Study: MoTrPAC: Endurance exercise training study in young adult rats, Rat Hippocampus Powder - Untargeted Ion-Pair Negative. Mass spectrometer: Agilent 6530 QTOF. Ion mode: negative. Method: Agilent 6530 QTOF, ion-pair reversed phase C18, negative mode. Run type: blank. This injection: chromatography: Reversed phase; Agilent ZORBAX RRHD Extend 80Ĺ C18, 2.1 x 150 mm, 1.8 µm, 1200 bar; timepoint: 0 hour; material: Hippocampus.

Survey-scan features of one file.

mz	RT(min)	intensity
551.032	11.80	7.9e2
514.000	11.81	8.2e2
523.205	11.83	1.0e3
346.296	11.85	8.1e2
63.993	11.86	1.2e3
511.017	11.86	9.8e2
509.190	11.91	1.3e3
1122.998	11.91	1.1e3
516.967	11.93	8.0e2
510.194	11.96	9.8e2
343.260	11.98	1.8e3
868.064	11.98	9.6e2
62.986	11.98	8.6e2
255.233	12.00	1.6e3
192.989	12.00	9.3e2
344.263	12.00	8.9e2
378.190	12.00	7.5e2
133.923	12.03	9.0e2
541.196	12.05	8.2e2
595.992	12.08	8.9e2
513.994	12.08	8.5e2
347.010	12.08	7.9e2
636.013	12.08	7.8e2
175.980	12.08	7.4e2
143.991	12.10	1.9e3
141.017	12.10	1.9e3
305.022	12.10	1.7e3
592.952	12.10	1.6e3
511.016	12.10	1.4e3
392.972	12.10	1.3e3
551.033	12.10	1.3e3
516.967	12.10	1.2e3
225.995	12.10	1.1e3
529.433	12.10	8.7e2
669.007	12.11	1.8e3
629.996	12.11	1.8e3
744.991	12.11	1.3e3
510.950	12.11	1.3e3
633.036	12.11	1.2e3
709.021	12.11	1.2e3
